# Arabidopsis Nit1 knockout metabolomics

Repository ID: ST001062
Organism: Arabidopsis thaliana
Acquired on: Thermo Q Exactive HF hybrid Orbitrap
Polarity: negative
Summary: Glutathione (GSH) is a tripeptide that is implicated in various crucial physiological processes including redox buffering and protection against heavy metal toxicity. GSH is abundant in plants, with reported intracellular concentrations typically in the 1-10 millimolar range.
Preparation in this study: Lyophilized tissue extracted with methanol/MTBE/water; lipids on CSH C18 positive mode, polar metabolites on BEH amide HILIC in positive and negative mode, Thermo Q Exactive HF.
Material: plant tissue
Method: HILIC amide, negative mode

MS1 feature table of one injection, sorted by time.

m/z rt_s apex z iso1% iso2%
215.129 77 5.4e5 1 7 -
347.026 77 4.9e5 - - -
71.013 77 4.5e5 - - -
157.013 77 3.4e5 - - -
573.137 77 2.5e5 - - -
83.013 77 2.2e5 - - -
319.083 77 2.2e5 - - -
449.071 77 2.2e5 - - -
791.497 78 3.1e6 1 48 14
334.094 78 1.7e6 1 23 -
229.035 78 1.5e6 1 7 -
99.008 78 1.2e6 - - -
380.099 78 9.9e5 - - -
163.039 78 9.2e5 1 9 -
131.034 78 3.0e5 - - -
265.012 78 2.8e5 - - -
275.041 78 2.6e5 - - -
125.995 78 2.4e5 - - -
781.468 78 2.4e5 - - -
190.050 78 2.4e5 - - -
325.079 78 2.0e6 1 13 -
395.065 78 1.3e6 1 17 30
197.807 78 1.2e6 - - -
359.089 78 1.1e6 - - -
174.016 78 9.9e5 1 12 -
195.810 78 9.8e5 - - -
422.085 78 7.5e5 1 20 -
189.066 78 5.7e5 - - -
199.805 78 4.9e5 - - -
113.023 78 4.3e5 - - -
234.099 78 3.6e5 - - -
101.933 78 3.5e5 - - -
196.976 78 2.9e5 - - -
113.060 78 2.5e5 - - -
157.050 79 1.6e6 - - -
115.920 79 9.0e5 - - -
586.158 79 5.5e5 - - -
255.822 79 2.6e5 - - -
131.070 79 2.6e5 - - -
257.819 79 2.3e5 - - -
228.160 79 2.5e6 - - -
519.115 79 2.2e6 1 31 6
128.982 79 1.7e6 1 6 -
93.033 79 1.1e6 - - -
201.113 79 6.1e5 - - -
225.113 80 1.1e6 1 10 -
379.068 80 3.6e5 1 23 -
242.016 80 3.0e5 - - -
134.864 80 3.0e5 - - -
363.072 80 2.8e6 1 19 3
440.066 80 1.0e6 1 20 -
547.110 80 9.0e5 1 30 -
95.270 80 6.4e5 - - -
106.772 80 5.9e5 - - -
572.142 80 3.9e5 - - -
235.055 80 3.5e5 - - -
104.265 80 3.2e5 - - -
95.272 80 3.0e5 - - -
106.774 80 2.8e5 - - -
511.073 80 2.3e5 - - -
499.019 80 2.2e5 - - -
481.008 80 2.2e5 - - -
111.019 80 2.1e5 - - -
524.142 80 1.5e6 - - -
205.044 80 1.3e6 1 10 -
171.056 80 5.6e5 - - -
144.044 80 3.7e5 - - -
121.028 80 3.2e5 - - -
193.018 80 2.9e5 - - -
370.070 81 3.2e6 1 16 30
397.089 81 2.7e6 - - -
112.984 81 2.2e6 - - -
113.995 81 9.8e5 - - -
221.027 81 9.3e5 - - -
198.056 81 6.5e5 - - -
359.089 81 6.0e5 - - -
316.083 81 5.7e5 - - -
395.066 81 5.5e5 - - -
182.045 81 4.4e5 - - -
422.084 81 3.0e5 - - -
214.051 81 2.9e5 - - -
258.077 81 2.8e5 - - -
418.054 81 2.7e6 - - -
242.082 81 2.7e6 1 18 -
138.055 81 2.0e6 - - -
479.146 81 1.3e6 - - -
129.018 81 1.3e6 - - -
173.081 81 1.2e6 - - -
279.091 81 1.2e6 - - -
220.061 81 8.9e5 - - -
509.157 81 8.0e5 - - -
159.066 81 6.8e5 - - -
142.050 81 6.2e5 - - -
257.030 81 5.1e5 - - -
319.086 81 4.5e5 - - -
112.998 81 4.3e5 - - -
316.033 81 2.8e5 - - -
230.082 81 2.7e5 - - -
360.094 81 2.7e5 - - -
96.959 81 2.5e5 - - -
539.167 81 2.4e5 - - -
190.050 81 2.3e5 - - -
273.026 81 2.1e5 - - -
413.040 82 2.9e6 1 21 28
72.992 82 2.1e6 - - -
207.012 82 1.3e6 - - -
145.013 82 1.0e6 - - -
314.013 82 9.4e5 - - -
329.078 82 8.8e5 - - -
185.027 82 8.7e5 - - -
89.023 82 5.1e5 - - -
277.020 82 4.8e5 - - -
128.009 82 4.7e5 - - -
154.998 82 4.6e5 - - -
480.115 82 2.7e6 - - -
99.008 82 2.1e6 - - -
147.048 82 1.6e6 - - -
392.074 82 1.5e6 1 17 -
505.111 82 1.5e6 - - -
365.055 82 1.4e6 1 16 -
286.072 82 1.4e6 - - -
216.066 82 1.3e6 1 14 -
186.055 82 1.1e6 - - -
325.079 82 1.1e6 - - -
204.066 82 9.7e5 - - -
111.008 82 9.2e5 - - -
200.071 82 8.4e5 - - -
87.008 82 8.3e5 - - -
139.003 82 7.7e5 - - -
174.016 82 7.5e5 - - -
231.015 82 6.9e5 - - -
142.065 82 6.8e5 - - -
142.998 82 6.3e5 - - -
260.093 82 6.3e5 - - -
389.125 82 5.8e5 - - -
87.522 82 5.7e5 - - -
127.003 82 5.6e5 - - -
71.013 82 5.3e5 - - -
449.136 82 5.0e5 - - -
188.071 82 4.4e5 - - -
112.987 82 4.3e5 - - -
375.084 82 4.3e5 - - -
202.050 82 3.8e5 - - -
256.062 82 3.7e5 - - -
203.019 82 3.5e5 - - -
320.078 82 3.5e5 - - -
87.523 82 3.0e5 - - -
76.020 82 2.8e5 - - -
141.018 82 2.8e5 - - -
302.067 82 2.8e5 - - -
174.055 82 2.2e5 - - -
91.002 82 1.9e6 - - -
95.024 82 9.2e5 - - -
429.104 82 7.4e5 - - -
419.076 82 7.4e5 - - -
363.066 82 5.1e5 - - -
418.076 82 4.9e5 - - -
383.098 82 4.2e5 - - -
281.140 82 2.9e5 - - -
419.136 82 2.8e5 - - -
91.769 82 2.4e5 - - -
447.141 82 2.3e5 - - -
397.089 83 3.4e6 1 16 -
370.070 83 2.1e6 - - -
245.030 83 2.0e6 1 9 -
418.055 83 1.4e6 - - -
132.867 83 8.4e5 - - -
116.927 83 7.1e5 - - -
187.860 83 6.5e5 - - -
172.097 83 5.4e5 - - -
328.992 83 3.4e5 - - -
349.057 83 3.0e5 - - -
281.007 83 2.9e5 - - -
307.046 83 2.8e5 - - -
259.046 83 2.7e5 - - -
403.044 83 2.9e6 1 18 35
308.026 83 7.5e5 1 10 -
146.938 83 5.2e5 - - -
190.928 83 5.0e5 - - -
189.857 83 3.0e5 - - -
214.880 83 2.5e5 - - -
205.035 84 3.1e6 1 8 -
231.932 85 8.9e5 - - -
132.867 85 6.4e5 - - -
654.169 85 4.4e5 1 31 -
65.686 85 3.6e5 - - -
187.941 85 2.9e5 - - -
287.041 85 2.7e5 - - -
741.473 85 1.8e6 1 41 -
418.100 85 1.4e6 1 18 3
295.082 85 1.1e6 1 13 -
401.109 85 8.6e5 1 20 -
391.081 85 8.5e5 1 17 31
743.488 85 8.1e5 1 44 -
101.023 85 6.7e5 1 5 -
439.065 85 5.8e5 1 18 29
355.104 85 4.9e5 1 16 -
745.504 85 3.9e5 1 46 -
251.093 85 3.2e5 1 15 -
129.018 86 1.8e6 1 6 -
